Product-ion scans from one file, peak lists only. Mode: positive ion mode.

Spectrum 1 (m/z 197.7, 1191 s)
1. 71.8(16)
2. 138.0(12)
3. 152.0(22)
4. 154.0(34)
5. 168.0(10)
6. 169.0(100)
7. 170.0(17)
8. 178.9(21)
9. 179.9(62)
10. 181.0(32)

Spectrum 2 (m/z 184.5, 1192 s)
1. 85.9(12)
2. 104.9(22)
3. 110.0(11)
4. 137.9(18)
5. 139.0(14)
6. 156.0(29)
7. 156.9(11)
8. 166.0(100)
9. 166.9(68)
10. 175.2(8)

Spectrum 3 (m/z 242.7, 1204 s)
1. 128.9(6)
2. 196.0(7)
3. 197.1(5)
4. 212.0(3)
5. 215.0(5)
6. 224.1(12)
7. 225.1(100)
8. 226.0(24)

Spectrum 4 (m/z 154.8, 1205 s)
1. 69.8(11)
2. 109.9(7)
3. 111.8(7)
4. 125.9(21)
5. 126.9(37)
6. 135.9(58)
7. 137.0(24)
8. 137.8(100)
9. 142.5(5)
10. 145.8(11)

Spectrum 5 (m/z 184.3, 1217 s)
1. 98.8(8)
2. 108.9(21)
3. 137.0(25)
4. 137.9(7)
5. 153.9(11)
6. 155.0(18)
7. 156.0(8)
8. 164.9(41)
9. 165.9(100)
10. 166.9(19)

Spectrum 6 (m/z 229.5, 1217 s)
1. 69.8(43)
2. 114.9(45)
3. 115.9(61)
4. 159.0(51)
5. 181.0(20)
6. 183.1(22)
7. 184.0(58)
8. 211.0(78)
9. 212.0(100)
10. 213.0(17)

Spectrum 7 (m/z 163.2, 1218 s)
1. 59.8(100)
2. 101.9(29)
3. 102.8(80)
4. 115.8(9)
5. 119.9(13)
6. 134.0(5)
7. 134.9(9)
8. 143.9(42)
9. 144.9(22)
10. 145.9(16)

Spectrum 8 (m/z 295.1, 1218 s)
1. 161.0(17)
2. 166.0(19)
3. 248.1(20)
4. 249.0(16)
5. 250.0(8)
6. 251.0(9)
7. 276.0(100)
8. 277.0(90)
9. 278.1(22)
10. 285.9(25)

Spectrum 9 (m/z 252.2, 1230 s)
1. 109.9(21)
2. 135.9(15)
3. 165.9(71)
4. 178.0(14)
5. 205.0(14)
6. 223.1(100)
7. 224.1(15)
8. 233.0(36)
9. 234.1(87)
10. 235.0(55)

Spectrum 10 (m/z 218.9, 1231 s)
1. 73.8(8)
2. 118.9(14)
3. 132.0(8)
4. 158.0(6)
5. 172.9(9)
6. 175.0(29)
7. 182.0(13)
8. 199.9(100)
9. 200.9(76)
10. 202.0(8)

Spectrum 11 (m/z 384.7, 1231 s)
1. 203.0(92)
2. 204.0(100)
3. 229.1(35)
4. 252.0(6)
5. 268.1(6)
6. 286.1(7)
7. 365.1(12)
8. 366.1(24)
9. 367.1(14)
10. 375.4(6)

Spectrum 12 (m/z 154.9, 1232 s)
1. 69.8(7)
2. 109.9(8)
3. 111.9(8)
4. 125.9(19)
5. 126.9(29)
6. 135.9(52)
7. 136.9(26)
8. 137.8(100)
9. 145.3(6)
10. 146.0(8)

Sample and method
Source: Streptomyces coelicolor
Mass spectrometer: LTQ FT
Preparation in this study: nanoDESI-MS directly from colonies on agar; polar and non-polar extraction solvents; LTQ FT instrument.
This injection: material: colony on agar; method: nanoDESI-MS polar; time: day 2; treatment: HYM signaling metabolite
Project: Streptomyces coelicolor vs. bacterial signaling molecules
